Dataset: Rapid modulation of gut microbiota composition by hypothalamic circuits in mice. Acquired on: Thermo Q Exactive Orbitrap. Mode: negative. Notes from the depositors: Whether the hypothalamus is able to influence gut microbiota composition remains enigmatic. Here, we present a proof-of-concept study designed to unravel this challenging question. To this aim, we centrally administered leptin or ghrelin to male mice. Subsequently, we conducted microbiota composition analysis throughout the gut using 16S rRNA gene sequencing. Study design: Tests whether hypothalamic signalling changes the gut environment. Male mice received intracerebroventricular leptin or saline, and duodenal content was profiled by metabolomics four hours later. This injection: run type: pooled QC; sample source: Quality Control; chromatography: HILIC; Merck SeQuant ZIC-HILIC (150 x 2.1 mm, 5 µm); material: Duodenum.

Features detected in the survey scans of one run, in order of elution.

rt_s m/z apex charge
380 94.0054 7.2e4 -
380 433.2365 6.6e4 -
380 150.0363 3.9e4 -
380 182.9224 3.1e4 -
380 110.0009 2.7e4 -
383 507.2728 2.5e5 -
383 509.2879 1.2e5 -
383 90.9931 3.7e4 -
383 171.0786 3.5e4 -
383 71.7952 2.3e4 -
386 539.1223 2.5e5 -
386 774.5468 2.5e5 1
386 216.0993 2.3e5 -
386 280.6218 8.1e4 -
386 91.0139 5.0e4 -
386 778.5775 3.8e4 -
390 528.2988 5.3e5 1
390 746.5137 4.2e5 1
390 750.5468 2.2e5 1
390 66.0097 1.4e5 -
390 748.5301 9.7e4 -
390 511.3026 7.1e4 -
390 93.0101 5.4e4 -
390 289.0675 4.5e4 -
390 88.0045 3.5e4 -
393 91.0274 2.3e5 -
393 722.5148 2.2e5 1
393 788.5246 6.0e4 -
396 483.2730 5.6e5 1
396 508.2219 5.6e5 -
396 790.5417 4.2e5 1
396 764.5269 3.4e5 1
396 704.2978 1.3e5 1
396 545.2793 1.0e5 -
396 776.5604 7.5e4 -
396 140.9873 4.1e4 -
399 738.5093 7.2e5 1
399 189.0048 3.5e5 -
399 762.5114 3.4e5 1
399 161.0102 1.3e5 -
399 168.9822 1.3e5 -
399 752.5604 5.9e4 -
399 181.0377 5.5e4 -
403 740.5235 5.6e5 1
403 857.5224 1.3e5 -
403 112.9893 5.9e4 -
403 161.0466 4.7e4 -
406 302.5986 1.5e5 -
409 714.5096 5.1e5 -
409 80.9655 4.2e5 -
409 139.0082 4.0e5 -
416 833.5198 7.8e5 1
416 861.5516 3.5e5 1
416 91.0139 7.9e4 -
419 91.9908 3.7e5 -
419 513.9833 2.0e5 -
419 79.9553 7.5e4 -
422 128.8252 5.5e5 -
422 514.5958 3.3e5 1
422 513.9650 3.1e5 -
422 496.2708 1.7e5 -
422 271.1273 1.3e5 -
422 79.9533 7.0e4 -
425 528.2621 9.3e5 1
425 79.9565 7.0e4 -
429 313.0235 8.9e5 -
429 706.3135 8.0e5 1
429 91.9911 1.6e5 -
429 437.2673 9.7e4 -
432 112.9892 9.2e5 -
432 281.0513 8.5e5 1
432 85.0300 7.5e5 -
432 135.9722 6.9e5 -
432 305.0126 6.5e5 -
432 132.9931 6.5e5 -
432 71.0139 5.8e5 -
432 318.9631 5.3e5 -
432 320.9601 3.8e5 -
432 297.0464 3.8e5 -
432 328.2244 3.1e5 -
432 210.9838 3.1e5 -
432 383.0467 1.9e5 -
432 83.0142 1.9e5 -
432 133.0200 1.5e5 -
432 263.0407 1.3e5 -
432 96.0100 1.2e5 -
432 134.0009 1.0e5 -
432 171.0787 9.9e4 -
432 292.0309 9.8e4 -
432 352.9244 8.7e4 -
432 178.0520 8.1e4 -
432 117.0571 7.8e4 -
432 338.0549 5.5e4 -
435 358.0452 9.6e5 -
435 154.9998 6.3e5 -
435 149.0465 5.6e5 -
435 90.9814 2.7e5 -
435 147.0309 2.1e5 -
435 146.0471 1.9e5 -
435 163.0259 1.8e5 -
435 154.0158 1.7e5 -
435 172.0264 1.4e5 -
435 409.2360 1.3e5 -
435 144.9930 1.2e5 -
435 131.0726 9.2e4 -
435 193.0362 8.4e4 -
435 182.0466 7.4e4 -
435 119.0248 7.4e4 -
435 121.0057 6.6e4 -
435 118.0061 6.3e4 -
435 124.0165 6.2e4 -
435 137.0256 5.9e4 -
435 162.0240 5.6e4 -
435 182.9228 5.5e4 -
435 90.9887 5.5e4 -
435 84.0096 5.3e4 -
435 255.0122 4.3e4 -
435 144.0314 3.7e4 -
435 110.0009 3.4e4 -
438 222.7654 5.9e5 -
438 810.5311 4.0e5 1
438 224.7634 3.7e5 -
438 287.6114 2.5e5 -
438 133.0101 2.3e5 -
438 66.0097 2.2e5 -
438 182.9979 2.1e5 -
438 189.0357 1.9e5 -
438 418.0273 1.7e5 -
438 289.6173 1.4e5 -
438 592.3632 1.3e5 -
438 200.9953 1.2e5 -
438 150.0363 8.1e4 -
438 84.9913 5.4e4 -
438 401.2914 3.4e4 -
438 164.0477 3.4e4 -
442 303.0502 6.8e5 -
442 124.9256 5.7e5 -
442 126.9236 5.6e5 -
442 252.9355 4.4e5 -
442 142.9933 4.2e5 -
442 254.9334 4.1e5 -
442 428.0137 2.9e5 -
442 430.0113 2.8e5 -
442 249.0075 2.6e5 -
442 241.9802 2.5e5 -
442 305.0467 2.4e5 -
442 188.0936 5.6e4 -
442 114.0209 5.3e4 -
442 156.0062 5.2e4 -
442 88.0046 5.0e4 -
442 281.2486 4.8e4 -
445 277.1555 4.6e5 -
445 302.0068 4.0e5 -
445 425.2771 2.7e5 -
445 133.0107 1.9e5 -
445 78.9166 1.5e5 -
445 222.0271 1.4e5 -
445 80.9651 1.4e5 -
445 167.0029 1.3e5 -
445 177.0414 9.4e4 -
445 91.0184 6.7e4 -
445 327.2334 6.1e4 -
445 192.0675 5.9e4 -
445 133.0567 5.0e4 -
445 112.9911 4.6e4 -
445 168.9822 4.1e4 -
448 786.5317 8.9e5 1
448 503.1779 7.9e5 -
448 283.0782 7.4e5 -
448 300.0090 4.4e5 -
448 176.8183 4.0e5 -
448 331.0344 3.5e5 -
448 73.0296 3.2e5 -
448 152.9875 3.1e5 -
448 139.0083 2.7e5 -
448 180.8140 2.7e5 -
448 133.0208 2.2e5 -
448 113.9902 2.1e5 -
448 91.0285 1.3e5 -
448 158.0834 1.3e5 -
448 221.0017 9.1e4 -
448 138.0321 8.2e4 -
448 145.0631 6.1e4 -
448 159.0673 5.9e4 -
448 133.0518 5.9e4 -
448 191.0157 4.8e4 -
448 118.0172 4.7e4 -
448 143.0361 4.2e4 -
448 162.8952 4.2e4 -
448 228.9015 3.1e4 -
452 207.9947 4.5e5 -
452 256.0594 3.3e5 -
452 169.0517 2.9e5 -
452 220.0831 2.2e5 -
452 360.1960 2.0e5 -
452 103.0048 1.8e5 -
452 399.2754 1.5e5 -
452 130.9312 1.4e5 -
452 646.3284 1.0e5 -
452 126.9064 9.5e4 -
452 193.0724 7.9e4 -
452 113.0006 7.5e4 -
452 90.9901 6.3e4 -
452 156.0038 5.4e4 -
452 267.0359 4.5e4 -
452 63.9926 4.1e4 -
455 225.0080 8.3e5 1
455 128.9343 7.5e5 -
455 187.0387 4.9e5 -
455 277.0651 4.4e5 1
455 214.0574 2.9e5 -
455 213.0079 2.2e5 -
455 413.2772 2.2e5 -
455 340.2242 1.1e5 -
455 215.0333 1.0e5 -
455 138.0208 8.8e4 -
455 377.2042 6.9e4 -
455 100.0049 6.8e4 -
455 84.9436 5.9e4 -
455 153.0317 5.7e4 -
455 185.0230 5.5e4 -
455 137.0004 3.8e4 -
455 110.0261 3.5e4 -
458 619.2906 9.2e5 -
458 227.1407 5.8e5 -
458 315.6249 2.7e5 -
458 160.0448 2.5e5 -
458 205.0358 1.6e5 -
458 124.9987 1.6e5 -
458 421.1831 1.1e5 -
458 124.9874 1.0e5 -
458 160.0627 9.9e4 -
458 292.1514 8.2e4 -
458 242.0521 7.8e4 -
458 313.2383 5.8e4 -
461 134.8664 8.2e5 -
461 86.0001 7.4e5 -
461 595.2892 7.4e5 -
461 498.2892 7.0e5 1
461 68.9958 6.4e5 -
461 261.1277 5.8e5 -
461 136.8644 3.4e5 -
461 87.0093 3.1e5 -
461 181.0377 2.0e5 -
461 263.0407 1.2e5 -
461 73.9708 8.2e4 -
461 188.0572 8.1e4 -
461 126.0210 7.4e4 -
461 130.0885 5.2e4 -
461 124.0416 4.6e4 -
465 660.3429 7.7e5 1
465 204.1247 7.3e5 -
465 239.0775 5.5e5 -
465 506.3244 4.3e5 -
465 192.0346 2.5e5 -
465 90.9967 1.2e5 -
465 96.9611 8.1e4 -
465 375.2756 7.0e4 -
465 125.0368 6.6e4 -
465 94.0054 6.0e4 -
465 251.0412 3.7e4 -
465 157.0155 3.5e4 -
468 367.0521 6.4e5 -
468 302.9680 6.3e5 -
468 690.3189 5.9e5 1
468 304.9651 4.6e5 -
468 113.0258 3.4e5 -
468 254.9510 2.7e5 -
468 321.0465 2.3e5 -
468 336.9290 2.2e5 -
468 338.9265 2.0e5 -
468 256.9489 1.8e5 -
468 276.0360 1.6e5 -
468 674.3243 1.6e5 -
468 121.0308 1.5e5 -
468 279.0358 1.4e5 -
468 127.0051 1.3e5 -
468 139.0049 9.3e4 -
468 283.2635 7.4e4 -
471 71.0140 6.4e5 -
471 184.9590 5.7e5 -
471 599.3201 4.3e5 -
471 91.0275 3.0e5 -
471 273.0200 2.0e5 -
471 90.9938 7.9e4 -
471 138.8614 7.8e4 -
471 150.9927 7.3e4 -
471 255.2321 6.8e4 -
471 122.0261 5.1e4 -
471 140.0365 5.0e4 -
474 571.2895 6.3e5 -
474 207.0517 3.9e5 -
474 245.9844 2.1e5 -
474 311.0620 1.6e5 -
474 253.0315 6.5e4 -
474 400.2791 4.3e4 -
478 231.9320 9.1e5 -
478 80.9753 7.4e5 -
478 217.0302 3.3e5 -
478 80.9649 3.1e5 -
478 283.0782 3.1e5 -
478 190.9293 2.9e5 -
478 399.2616 2.8e5 -
478 90.9808 2.7e5 -
478 83.0256 2.2e5 -
478 140.9873 2.0e5 -
478 197.0130 1.6e5 -
478 443.2869 1.4e5 -
478 146.9398 9.3e4 -
478 127.0162 8.4e4 -
478 82.9466 8.3e4 -
478 192.0676 6.2e4 -
478 72.9932 5.8e4 -
478 187.0985 5.2e4 -
478 84.9437 3.8e4 -
478 141.9250 3.5e4 -
481 220.0831 3.9e5 -
481 119.0362 3.5e5 -
481 160.0448 3.5e5 -
481 131.0362 2.7e5 -
481 326.2086 2.5e5 -
481 229.0064 1.4e5 -
481 317.6406 1.2e5 -
481 431.2324 9.0e4 -
481 178.9780 6.1e4 -
481 218.1038 5.8e4 -
481 423.2752 4.6e4 -
481 162.9836 4.4e4 -
481 136.0528 3.9e4 -
484 500.3090 9.9e4 -
488 850.5637 7.4e5 1
488 82.9613 7.0e5 -
488 852.5786 4.6e5 -
488 155.0109 4.0e5 -
488 411.2614 2.3e5 -
488 542.3186 4.8e4 -
491 348.1931 2.0e5 -
491 150.0241 1.7e5 -
491 824.5468 1.1e5 -
491 255.0722 1.0e5 -
494 385.2457 6.0e5 1
494 524.2986 2.4e5 -
494 514.3240 1.3e5 -
494 346.1987 1.1e5 -
494 801.5504 1.1e5 -
494 461.2430 1.0e5 -
494 417.2167 5.7e4 -
494 90.9858 3.9e4 -
498 627.3740 9.4e5 -
498 397.2459 8.3e5 1
498 358.1986 5.1e5 -
498 161.0466 2.9e5 -
498 441.2720 2.4e5 1
498 71.0139 2.1e5 -
498 143.0361 1.9e5 -
498 378.2038 1.6e5 -
498 470.2981 7.8e4 -
498 540.3399 4.2e4 -
501 332.1651 3.7e5 1
501 372.2144 2.4e5 -
501 429.2177 1.0e5 -
501 89.1766 1.0e5 -
501 816.5778 4.6e4 -
501 844.6109 3.3e4 -
504 213.1251 7.8e5 -
504 334.1773 6.9e5 -
504 492.3136 3.4e5 -
504 279.0840 8.2e4 -
507 184.0754 5.2e5 1
507 68.9957 5.1e5 -
507 144.1042 2.2e5 -
507 455.2482 2.0e5 -
507 238.1301 1.8e5 -
507 211.0941 1.7e5 -
507 195.1012 8.2e4 -
507 546.3220 6.7e4 -
507 204.1248 4.2e4 -
510 261.1244 7.8e5 -
510 119.0363 7.3e5 -
510 99.0096 7.3e5 -
510 220.0832 6.9e5 -
510 527.3193 6.2e5 -
510 412.2205 6.0e5 -
510 129.0207 5.9e5 -
510 142.9998 4.9e5 -
510 592.2257 4.7e5 1
510 440.2517 4.6e5 -
510 101.0255 4.1e5 -
510 362.1757 3.7e5 -
510 500.3087 3.4e5 -
510 111.0101 3.4e5 -
510 188.0937 3.3e5 -
510 456.2826 3.2e5 -
510 567.3520 2.4e5 -
510 403.2025 2.3e5 -
510 312.1929 2.1e5 -
510 429.2725 1.9e5 -
510 112.9890 1.8e5 -
510 296.6065 1.8e5 -
510 528.2825 1.6e5 1
